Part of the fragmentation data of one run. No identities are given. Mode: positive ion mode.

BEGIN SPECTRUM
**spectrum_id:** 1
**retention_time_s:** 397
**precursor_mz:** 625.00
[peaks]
620.424	21
461.142	37
397.306	10
373.220	20
284.234	16
283.227	25
282.222	100
280.206	9
272.237	20
270.222	24
268.207	17
266.195	23
265.107	21
258.222	16
254.191	15
252.175	21
236.144	24
228.161	9
207.066	13
196.170	9
149.024	11
114.092	47
END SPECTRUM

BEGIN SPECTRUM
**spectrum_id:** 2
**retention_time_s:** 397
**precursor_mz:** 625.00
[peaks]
620.424	34
597.335	21
461.141	34
397.307	16
373.219	26
284.235	25
283.227	25
282.222	100
280.206	13
272.237	41
270.221	36
268.208	30
266.194	39
265.108	21
258.222	25
254.190	24
252.175	28
236.144	43
228.161	14
207.066	14
149.024	13
114.092	65
END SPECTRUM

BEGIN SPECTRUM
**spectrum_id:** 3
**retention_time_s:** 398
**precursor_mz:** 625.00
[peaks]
621.428	35
620.424	98
597.335	29
461.142	39
397.306	32
373.220	33
284.234	37
283.228	23
282.222	87
272.237	67
270.222	52
268.207	47
266.193	66
265.107	24
258.221	38
254.191	36
252.175	31
236.144	53
228.161	23
196.170	23
114.092	100
100.113	22
END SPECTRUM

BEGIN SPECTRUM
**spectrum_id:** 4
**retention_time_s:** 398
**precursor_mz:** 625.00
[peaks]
621.427	34
620.424	100
598.442	20
461.142	26
397.307	29
373.220	21
284.235	30
282.221	34
280.207	15
272.238	51
270.222	39
268.207	33
266.194	57
265.108	16
258.222	26
254.191	26
252.175	16
236.144	28
228.161	16
196.169	17
114.092	71
100.113	17
END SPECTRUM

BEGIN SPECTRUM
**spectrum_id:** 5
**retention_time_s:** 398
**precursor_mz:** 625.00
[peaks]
621.427	32
620.424	100
598.441	18
507.340	20
461.141	27
397.307	28
373.219	16
284.234	32
282.222	22
272.237	47
270.222	40
268.208	33
266.194	60
265.108	17
258.221	27
254.190	27
252.175	18
236.143	19
228.160	18
196.170	19
114.092	72
100.112	17
END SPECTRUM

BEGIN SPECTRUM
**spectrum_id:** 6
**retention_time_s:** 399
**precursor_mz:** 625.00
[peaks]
621.427	29
620.424	91
507.340	50
461.142	41
397.306	35
284.234	49
282.221	23
280.206	22
272.237	63
270.222	52
268.207	45
266.196	79
265.108	24
258.221	37
254.191	35
252.175	23
228.160	20
210.148	23
196.170	26
157.101	20
114.092	100
100.112	24
END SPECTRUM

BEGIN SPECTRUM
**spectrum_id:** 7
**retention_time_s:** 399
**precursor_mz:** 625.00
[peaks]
620.424	52
507.340	59
461.143	41
397.306	29
284.234	59
272.237	62
270.222	53
268.208	52
266.198	80
258.222	34
254.191	30
196.170	27
177.073	35
163.057	47
162.050	38
161.042	34
157.101	48
148.034	27
147.027	32
142.078	26
115.055	26
114.092	100
END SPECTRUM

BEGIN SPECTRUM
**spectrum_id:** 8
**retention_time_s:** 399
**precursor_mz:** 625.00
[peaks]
507.340	49
461.142	39
284.234	55
272.237	57
270.222	55
268.207	63
266.200	72
177.073	74
176.066	43
175.058	38
172.124	51
163.057	95
162.049	75
161.042	67
157.101	86
156.077	49
148.033	56
147.027	62
142.077	46
141.070	40
115.054	40
114.091	100
END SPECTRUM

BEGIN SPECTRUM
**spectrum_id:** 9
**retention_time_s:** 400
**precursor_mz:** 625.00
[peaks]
376.162	25
284.235	39
272.237	44
270.222	37
268.207	44
245.098	30
177.073	79
176.065	45
175.058	40
172.124	50
163.057	100
162.050	83
161.042	76
157.101	92
156.078	52
148.034	63
147.027	74
142.077	48
141.070	43
128.062	32
115.054	41
114.092	75
END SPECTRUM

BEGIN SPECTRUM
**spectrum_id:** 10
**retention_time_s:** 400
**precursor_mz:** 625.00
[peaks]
407.112	42
284.237	24
272.237	31
270.223	22
268.209	31
223.116	23
177.074	81
176.065	46
175.059	36
172.125	53
163.058	100
162.050	77
161.042	65
157.101	88
156.078	22
148.034	57
147.027	68
142.078	39
141.070	36
128.063	26
115.054	40
114.092	63
END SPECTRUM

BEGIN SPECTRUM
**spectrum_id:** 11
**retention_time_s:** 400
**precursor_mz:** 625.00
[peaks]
407.111	63
284.236	24
272.237	35
270.222	23
268.208	32
266.199	23
223.116	24
177.073	84
176.065	45
175.058	40
172.125	53
163.057	100
162.050	86
161.042	79
157.101	95
148.034	68
147.027	82
142.077	49
141.070	44
128.062	29
115.055	42
114.092	51
END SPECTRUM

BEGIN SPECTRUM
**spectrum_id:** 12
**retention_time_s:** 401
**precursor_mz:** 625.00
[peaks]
407.111	98
284.236	28
272.238	52
270.222	27
268.207	36
266.196	22
220.972	29
177.073	85
176.065	47
175.058	41
172.125	57
163.057	100
162.050	87
161.042	81
157.102	99
148.034	65
147.027	82
142.077	48
141.070	44
128.063	30
115.054	42
114.092	59
END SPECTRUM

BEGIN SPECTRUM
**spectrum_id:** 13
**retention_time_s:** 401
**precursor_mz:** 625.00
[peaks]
407.111	100
284.235	27
282.222	25
272.237	59
270.222	26
268.207	30
220.973	29
177.074	80
176.065	44
175.058	38
172.124	50
163.057	96
162.049	77
161.042	73
157.101	90
148.034	60
147.026	73
142.077	45
141.070	40
128.062	26
115.055	41
114.092	57
END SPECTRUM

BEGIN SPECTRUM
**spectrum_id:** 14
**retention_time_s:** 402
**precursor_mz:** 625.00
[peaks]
407.111	95
284.236	31
282.222	45
272.237	68
270.222	27
268.207	26
220.973	29
177.073	81
176.065	44
175.058	39
172.124	53
163.057	100
162.049	83
161.042	78
157.101	93
148.034	65
147.026	77
142.077	45
141.070	42
128.063	28
115.055	44
114.092	59
END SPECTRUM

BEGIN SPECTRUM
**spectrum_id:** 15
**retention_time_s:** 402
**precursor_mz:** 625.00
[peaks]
407.111	100
284.235	35
282.222	65
272.237	64
270.222	31
268.208	29
254.190	28
220.973	28
177.073	69
176.065	39
175.058	34
172.124	47
163.057	89
162.049	75
161.042	65
157.101	81
148.034	62
147.026	68
142.078	41
141.070	36
115.054	38
114.092	66
END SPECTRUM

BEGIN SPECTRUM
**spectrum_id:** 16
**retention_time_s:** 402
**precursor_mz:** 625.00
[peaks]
447.292	39
407.111	100
284.235	38
282.222	53
272.238	60
270.222	30
268.208	28
266.197	31
254.191	28
220.973	27
177.073	46
176.065	26
172.124	32
163.057	57
162.050	49
161.042	43
157.101	56
148.034	34
147.027	42
142.077	27
115.054	29
114.092	68
END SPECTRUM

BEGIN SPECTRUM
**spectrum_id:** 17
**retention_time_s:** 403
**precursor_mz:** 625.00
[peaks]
582.434	20
447.292	56
407.111	100
401.095	27
284.236	43
282.222	38
280.207	21
272.238	56
270.222	31
268.208	31
266.195	31
254.192	31
220.973	23
196.170	18
177.073	23
163.058	30
162.050	21
161.042	21
157.101	29
147.027	21
115.055	18
114.091	69
END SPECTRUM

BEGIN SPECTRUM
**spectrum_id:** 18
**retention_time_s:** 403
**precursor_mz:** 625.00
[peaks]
582.435	21
482.272	24
447.292	84
407.110	100
401.094	28
397.307	20
325.033	20
284.236	47
282.222	28
280.206	23
272.237	58
270.221	34
268.207	38
266.196	39
258.222	17
254.191	30
228.161	18
220.973	20
210.147	23
196.170	20
114.091	73
100.112	20
END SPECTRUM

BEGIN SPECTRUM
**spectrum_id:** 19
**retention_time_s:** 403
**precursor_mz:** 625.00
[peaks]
582.435	17
482.271	26
448.296	20
447.292	100
407.110	84
401.094	26
397.306	17
394.161	22
284.236	47
282.222	17
280.206	20
272.237	55
270.221	29
268.208	42
266.204	16
266.191	25
254.192	25
228.160	16
210.149	20
196.169	17
114.091	62
100.112	17
END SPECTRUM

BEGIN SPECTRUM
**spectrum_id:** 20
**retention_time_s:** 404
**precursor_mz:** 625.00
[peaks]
582.435	13
523.335	22
482.273	16
448.296	22
447.292	100
407.111	65
401.095	20
397.306	14
394.161	17
284.237	42
282.222	13
280.207	17
272.238	46
270.222	24
268.207	41
266.196	36
254.192	20
228.161	15
210.148	19
196.170	14
114.092	50
100.113	16
END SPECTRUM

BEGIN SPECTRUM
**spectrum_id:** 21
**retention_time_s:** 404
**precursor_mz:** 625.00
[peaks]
523.334	27
448.295	21
447.292	100
407.110	51
401.094	13
397.306	12
394.162	14
284.236	39
282.220	11
280.207	17
272.237	47
270.221	24
268.207	43
266.195	36
256.206	11
254.191	16
248.143	14
228.161	12
210.149	16
196.170	12
114.092	40
100.113	11
END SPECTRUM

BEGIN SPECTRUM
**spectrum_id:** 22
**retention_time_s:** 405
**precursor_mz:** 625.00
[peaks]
523.334	20
448.296	21
447.293	100
407.111	37
397.307	11
331.236	12
287.173	21
286.253	14
284.237	41
282.222	12
280.207	16
272.237	48
270.222	25
268.207	47
266.194	35
256.206	14
254.191	14
248.144	13
210.149	19
146.061	13
114.092	38
100.113	12
END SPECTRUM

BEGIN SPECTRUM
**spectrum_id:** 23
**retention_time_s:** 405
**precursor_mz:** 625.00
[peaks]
523.337	11
448.297	21
447.293	100
407.112	24
397.306	11
331.236	18
288.176	11
287.173	53
286.253	16
284.237	41
282.222	12
280.207	16
272.238	51
270.222	23
268.207	47
266.194	36
256.206	15
254.191	13
248.144	11
210.149	19
146.060	12
114.092	35
END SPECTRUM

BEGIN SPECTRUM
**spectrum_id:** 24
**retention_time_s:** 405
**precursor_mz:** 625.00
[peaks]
448.296	23
447.293	100
407.111	16
397.306	10
331.236	17
288.175	16
287.174	94
286.253	18
284.237	41
282.222	15
280.206	15
272.237	52
270.221	24
268.207	45
266.194	35
258.222	10
256.205	14
254.191	14
210.149	18
146.061	10
114.092	36
100.112	10
END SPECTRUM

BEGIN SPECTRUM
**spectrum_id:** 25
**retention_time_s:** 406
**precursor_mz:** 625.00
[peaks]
448.295	15
447.292	74
397.305	7
353.229	9
331.235	10
288.176	16
287.173	100
286.252	14
284.236	32
282.222	14
280.206	12
273.240	8
272.237	41
270.222	17
268.207	29
266.193	25
256.206	10
254.191	13
210.148	12
196.170	7
114.092	26
100.113	7
END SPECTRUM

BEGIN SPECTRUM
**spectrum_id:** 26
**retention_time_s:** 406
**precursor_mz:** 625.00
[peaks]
520.371	11
511.157	17
448.295	14
447.292	70
397.305	8
353.229	16
288.176	17
287.173	100
286.252	15
284.236	37
282.221	14
280.206	14
273.240	9
272.237	45
270.222	18
268.207	28
266.193	28
265.108	10
256.206	12
254.190	18
210.147	11
114.091	27
END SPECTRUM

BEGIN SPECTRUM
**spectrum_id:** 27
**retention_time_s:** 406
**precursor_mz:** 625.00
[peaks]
520.371	17
512.161	20
511.158	75
448.297	18
447.293	82
353.230	22
288.176	18
287.173	100
286.253	21
284.237	60
282.222	17
280.207	21
272.237	67
270.222	26
268.207	37
266.194	36
265.108	37
254.191	30
248.145	16
207.065	20
149.024	22
114.092	42
END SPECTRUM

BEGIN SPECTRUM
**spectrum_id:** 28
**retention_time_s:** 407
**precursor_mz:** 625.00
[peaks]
520.370	9
512.160	25
511.157	100
448.296	9
447.292	41
353.229	10
329.136	9
287.173	29
286.253	11
284.236	37
282.221	10
280.206	14
272.237	41
270.221	15
268.207	23
266.194	21
265.107	44
254.190	20
248.143	12
207.065	21
149.024	27
114.091	24
END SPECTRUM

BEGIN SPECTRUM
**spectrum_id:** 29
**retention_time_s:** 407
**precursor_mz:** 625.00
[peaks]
512.161	25
511.158	100
447.292	21
329.137	8
287.173	7
286.252	5
284.237	21
282.222	6
280.206	9
272.238	27
270.222	8
268.207	13
266.193	11
266.111	6
265.108	41
256.205	5
254.191	13
248.144	8
207.065	19
166.123	6
149.024	25
114.092	15
END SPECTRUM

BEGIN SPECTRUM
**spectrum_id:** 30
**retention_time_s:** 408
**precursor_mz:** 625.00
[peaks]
560.250	5
512.161	25
511.157	100
502.205	5
447.293	13
329.137	8
284.237	18
282.221	5
280.206	6
272.237	22
270.222	7
269.092	7
268.207	10
266.193	8
266.110	6
265.107	40
254.191	10
248.144	5
207.065	17
166.123	5
149.023	23
114.091	11
END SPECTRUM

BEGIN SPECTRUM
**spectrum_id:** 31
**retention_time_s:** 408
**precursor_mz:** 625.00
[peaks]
560.250	9
520.372	5
515.229	7
512.161	26
511.157	100
502.205	6
447.293	10
329.137	9
284.237	18
282.222	6
280.206	7
272.238	23
270.221	7
269.092	13
268.207	10
266.193	9
266.110	6
265.108	38
254.191	8
207.065	18
149.024	24
114.092	11
END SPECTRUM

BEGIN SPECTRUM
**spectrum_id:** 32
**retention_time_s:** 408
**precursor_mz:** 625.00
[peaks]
597.336	6
560.250	16
515.229	12
512.161	25
511.157	100
502.205	8
447.293	9
329.137	12
284.237	23
282.221	8
280.207	9
272.238	28
270.222	8
269.093	22
268.207	12
266.192	12
265.107	38
256.206	6
254.191	10
207.065	20
149.024	24
114.092	14
END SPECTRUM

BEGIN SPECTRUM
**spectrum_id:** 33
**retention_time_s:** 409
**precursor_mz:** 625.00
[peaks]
560.251	19
515.229	14
512.161	26
511.158	100
502.205	11
447.291	9
329.136	17
284.237	30
282.222	10
280.207	12
273.241	8
272.238	37
270.222	10
269.093	28
268.207	15
266.193	16
265.108	38
256.207	11
254.191	13
207.066	25
149.024	26
114.092	17
END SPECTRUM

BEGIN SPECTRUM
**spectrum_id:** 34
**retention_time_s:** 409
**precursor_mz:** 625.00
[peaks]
560.250	14
515.229	10
512.161	25
511.158	100
502.206	11
329.136	14
286.253	7
284.237	33
282.222	11
280.207	13
273.241	7
272.238	38
270.222	10
269.093	20
268.207	16
266.192	15
265.108	35
256.206	12
254.191	14
207.066	28
149.024	25
114.092	16
END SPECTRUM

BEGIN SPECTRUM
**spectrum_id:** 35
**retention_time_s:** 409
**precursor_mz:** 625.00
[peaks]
512.161	26
511.158	100
502.205	8
491.320	7
453.116	7
329.137	9
285.241	6
284.237	29
282.222	10
280.207	12
273.241	6
272.238	31
270.222	9
269.092	9
268.207	14
266.193	13
265.108	32
256.206	12
254.191	13
207.066	28
149.023	22
114.092	15
END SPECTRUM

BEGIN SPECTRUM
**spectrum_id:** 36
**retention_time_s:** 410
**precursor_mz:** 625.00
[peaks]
512.161	25
511.157	100
502.205	6
491.319	6
453.116	6
329.136	5
286.253	6
285.242	6
284.237	26
282.223	8
280.206	10
273.241	5
272.237	27
270.221	7
268.207	14
266.192	13
265.108	31
256.206	9
254.191	12
207.066	27
149.024	23
114.091	12
END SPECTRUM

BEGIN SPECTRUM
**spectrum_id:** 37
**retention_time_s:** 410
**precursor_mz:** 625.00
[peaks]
512.162	25
511.158	100
502.205	5
491.318	6
453.116	6
339.177	6
285.242	6
284.237	29
282.223	8
280.207	11
273.241	6
272.238	30
270.222	8
268.207	16
266.193	15
265.108	32
256.206	8
254.191	12
207.066	27
201.047	6
149.024	23
114.092	13
END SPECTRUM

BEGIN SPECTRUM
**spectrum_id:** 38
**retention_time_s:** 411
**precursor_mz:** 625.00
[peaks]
512.161	26
511.158	100
491.316	8
339.177	8
286.253	7
285.240	7
284.237	35
282.224	10
280.206	12
279.094	7
273.240	7
272.238	36
270.221	9
268.206	20
266.193	21
265.109	37
256.205	9
254.190	15
207.066	27
201.047	8
149.024	22
114.092	16
END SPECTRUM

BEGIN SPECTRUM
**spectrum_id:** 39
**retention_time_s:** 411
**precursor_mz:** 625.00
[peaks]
512.161	24
511.158	100
491.314	12
490.291	16
286.252	10
284.237	50
282.223	11
280.207	18
279.094	13
273.241	9
272.238	52
270.222	13
268.207	27
266.192	31
265.111	46
256.206	14
254.191	20
207.065	31
201.047	12
149.024	25
120.081	13
114.092	23
END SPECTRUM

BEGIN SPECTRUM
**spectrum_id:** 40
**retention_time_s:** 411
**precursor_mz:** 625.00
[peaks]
512.162	25
511.158	100
490.291	20
423.362	13
286.253	16
284.237	60
282.223	13
280.207	22
279.094	14
274.273	34
272.237	62
270.222	16
268.207	34
266.192	38
265.112	52
256.206	19
254.191	21
207.065	39
201.047	14
149.024	32
120.081	16
114.092	26
END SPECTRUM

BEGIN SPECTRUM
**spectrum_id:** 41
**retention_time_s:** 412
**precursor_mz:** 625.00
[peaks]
512.161	26
511.158	100
490.291	15
453.115	40
355.082	13
297.040	18
286.253	19
285.241	13
284.237	58
280.207	21
275.277	15
274.274	89
272.238	62
270.222	14
268.207	29
266.192	33
265.111	48
256.206	18
254.191	19
207.065	52
149.024	55
114.092	24
END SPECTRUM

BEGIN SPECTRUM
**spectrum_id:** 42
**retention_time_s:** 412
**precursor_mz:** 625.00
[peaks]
512.162	19
511.158	71
454.120	16
453.116	70
413.124	17
355.082	27
297.040	34
286.253	15
284.237	36
280.207	12
275.277	18
274.275	100
272.238	40
268.207	19
266.193	16
265.110	36
256.265	12
254.192	11
207.066	51
189.056	21
149.024	69
114.091	14
END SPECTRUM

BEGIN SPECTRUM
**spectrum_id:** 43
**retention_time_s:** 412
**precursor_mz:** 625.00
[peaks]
512.161	12
511.157	48
454.118	22
453.115	100
413.123	23
355.081	39
297.040	51
286.253	14
284.237	27
280.206	8
275.278	15
274.274	82
272.238	31
268.207	13
266.193	10
265.108	30
256.264	10
207.066	56
189.055	29
149.024	89
121.028	13
114.091	11
END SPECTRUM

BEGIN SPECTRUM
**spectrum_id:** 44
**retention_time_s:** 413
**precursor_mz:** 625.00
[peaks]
511.158	25
454.119	23
453.115	100
413.123	23
356.085	8
355.081	40
298.043	8
297.040	50
286.253	9
284.237	18
275.278	8
274.274	45
272.238	21
268.207	8
265.108	20
229.048	7
207.066	48
189.055	29
150.027	7
149.024	83
121.029	13
114.091	7
END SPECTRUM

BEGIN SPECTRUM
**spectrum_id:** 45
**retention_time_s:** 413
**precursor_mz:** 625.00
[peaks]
561.435	6
511.158	13
475.098	6
454.119	23
453.116	100
414.127	6
413.123	24
356.085	7
355.081	38
298.044	8
297.040	47
286.253	6
284.237	14
274.274	22
272.238	17
265.108	15
229.047	6
207.066	42
189.055	25
150.027	6
149.024	74
121.029	12
END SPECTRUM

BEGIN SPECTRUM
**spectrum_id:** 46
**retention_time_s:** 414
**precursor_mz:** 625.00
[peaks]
561.435	9
511.158	7
475.098	7
454.118	23
453.115	100
413.123	24
356.085	7
355.081	38
327.142	7
298.043	7
297.040	45
284.237	14
274.273	11
272.237	17
268.207	6
265.108	14
230.248	7
207.065	41
189.055	23
150.027	6
149.023	74
121.029	12
END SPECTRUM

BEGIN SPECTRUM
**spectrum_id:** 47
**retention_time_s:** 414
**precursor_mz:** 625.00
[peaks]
561.435	12
511.158	8
475.097	8
454.119	23
453.115	100
413.123	23
356.085	7
355.081	36
327.142	11
298.043	7
297.040	44
284.237	18
280.206	6
272.238	21
268.206	8
265.108	14
236.144	8
230.248	9
207.066	43
189.055	23
149.024	75
121.029	12
END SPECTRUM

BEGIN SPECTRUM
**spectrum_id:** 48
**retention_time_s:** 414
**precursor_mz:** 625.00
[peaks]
561.435	13
511.157	17
454.119	21
453.115	100
413.123	23
355.082	36
327.142	25
297.040	43
286.253	9
284.237	29
282.222	10
280.207	11
272.238	31
268.207	14
265.108	17
236.144	17
230.248	13
207.066	47
189.055	21
149.024	78
121.029	12
114.092	11
END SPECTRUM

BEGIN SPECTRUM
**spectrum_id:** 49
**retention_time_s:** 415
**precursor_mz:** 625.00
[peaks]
511.158	38
454.119	22
453.116	100
413.123	23
355.081	35
327.141	69
297.040	41
286.253	17
284.237	49
282.222	16
280.206	18
272.238	52
268.207	23
266.193	15
265.108	22
254.191	13
236.143	27
207.065	59
189.055	24
149.024	88
121.029	14
114.092	16
END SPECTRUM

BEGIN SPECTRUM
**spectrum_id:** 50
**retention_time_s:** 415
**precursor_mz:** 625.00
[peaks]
511.158	28
454.119	18
453.115	83
413.123	16
355.082	27
328.145	14
327.142	100
297.040	33
286.253	15
284.237	36
282.221	11
280.206	14
272.238	40
268.206	18
266.192	11
265.108	19
236.143	16
207.065	45
189.055	18
149.024	69
121.029	12
114.092	13
END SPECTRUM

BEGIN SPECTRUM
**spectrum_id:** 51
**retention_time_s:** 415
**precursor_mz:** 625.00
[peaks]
511.158	15
475.098	10
454.119	19
453.116	85
413.124	17
355.082	26
349.124	9
328.146	15
327.142	100
297.040	31
286.253	11
284.238	28
280.207	11
272.238	28
268.207	14
265.108	15
236.144	8
207.066	37
189.055	18
149.024	70
121.029	12
114.092	10
END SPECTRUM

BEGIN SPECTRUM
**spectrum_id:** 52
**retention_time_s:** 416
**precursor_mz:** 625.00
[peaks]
475.097	11
454.119	22
453.115	97
413.123	18
355.081	30
349.124	10
328.145	14
327.142	100
297.040	36
286.252	11
284.238	27
280.206	13
272.238	27
268.207	16
266.192	9
265.108	14
254.190	8
207.065	38
189.055	19
149.023	72
121.029	13
114.091	9
END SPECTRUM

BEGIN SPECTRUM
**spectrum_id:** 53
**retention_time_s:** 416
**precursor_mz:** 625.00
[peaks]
475.098	11
454.119	23
453.115	100
413.124	19
355.081	30
349.124	9
328.145	11
327.142	81
297.040	36
286.253	13
284.237	30
280.207	14
272.238	29
268.206	17
266.193	9
265.108	14
256.206	9
207.066	39
189.055	19
149.024	75
121.029	14
114.092	9
END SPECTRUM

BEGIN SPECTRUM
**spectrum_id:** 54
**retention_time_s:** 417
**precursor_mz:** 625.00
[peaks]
475.098	9
454.119	24
453.116	100
413.124	20
355.081	30
327.142	58
297.040	35
286.253	19
284.237	40
282.221	11
280.206	18
272.238	37
268.207	22
266.192	12
265.108	15
256.206	12
254.191	11
207.066	40
189.055	18
149.024	74
121.029	13
114.092	12
END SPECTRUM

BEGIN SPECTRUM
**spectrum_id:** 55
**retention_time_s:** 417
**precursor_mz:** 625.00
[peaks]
454.119	23
453.116	100
413.123	19
355.081	28
327.142	29
297.040	34
296.238	12
286.253	27
284.237	50
282.222	15
280.207	22
272.238	46
268.206	26
266.192	13
265.108	14
256.207	12
254.191	13
207.065	40
189.055	18
149.024	76
121.029	13
114.092	14
END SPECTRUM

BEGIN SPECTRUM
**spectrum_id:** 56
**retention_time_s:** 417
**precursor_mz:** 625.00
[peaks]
454.119	22
453.116	100
413.123	18
355.082	30
297.040	34
296.238	15
286.253	31
285.241	12
284.237	56
282.221	16
280.207	23
272.238	50
268.207	27
266.191	16
265.108	15
256.206	11
254.191	14
207.066	42
189.055	18
149.024	77
121.029	14
114.092	16
END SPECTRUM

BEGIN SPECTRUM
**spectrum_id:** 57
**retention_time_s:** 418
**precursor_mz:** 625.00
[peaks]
454.119	22
453.116	100
413.124	19
355.081	29
297.040	33
296.238	17
286.253	36
285.241	14
284.237	64
282.221	23
280.206	24
272.238	55
268.207	34
266.193	18
254.191	16
225.196	18
207.066	42
189.056	18
149.024	79
121.029	15
114.092	17
100.112	14
END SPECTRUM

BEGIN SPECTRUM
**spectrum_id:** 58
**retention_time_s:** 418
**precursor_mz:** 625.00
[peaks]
454.119	20
453.116	100
413.124	20
355.081	27
297.040	32
296.237	24
286.253	48
285.240	20
284.237	92
282.222	31
280.206	37
272.237	79
270.221	19
268.206	61
266.192	30
254.191	24
225.197	66
207.066	47
149.024	81
143.118	27
114.091	24
100.112	38
END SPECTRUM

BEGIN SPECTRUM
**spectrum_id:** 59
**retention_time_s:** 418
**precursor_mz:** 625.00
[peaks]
466.245	26
453.116	41
296.238	18
286.253	41
285.241	15
284.237	73
282.221	24
280.206	29
272.237	65
270.221	18
268.206	60
266.192	25
254.191	22
226.199	17
225.197	100
207.065	22
149.023	35
143.118	34
114.092	20
100.112	49
84.081	24
83.086	16
END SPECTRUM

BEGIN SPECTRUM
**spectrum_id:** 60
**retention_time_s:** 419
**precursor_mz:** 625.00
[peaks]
466.246	23
453.117	13
296.238	15
286.253	33
285.241	13
284.237	63
282.222	19
280.206	25
272.238	51
270.221	14
268.206	55
266.192	22
254.191	19
226.200	16
225.197	100
222.128	13
149.024	15
143.118	34
114.092	15
100.113	52
84.081	22
83.086	15
END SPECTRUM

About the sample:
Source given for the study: cover crops
Preparation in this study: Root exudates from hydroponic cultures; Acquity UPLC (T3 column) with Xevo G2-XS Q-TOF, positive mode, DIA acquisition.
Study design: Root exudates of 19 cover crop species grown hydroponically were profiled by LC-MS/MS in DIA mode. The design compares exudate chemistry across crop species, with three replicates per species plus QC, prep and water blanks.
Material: root exudate
Setting: hydroponic
Method: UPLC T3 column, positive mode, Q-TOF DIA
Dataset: CoverCrop RootExudates LCMS/MS DIA
Accession: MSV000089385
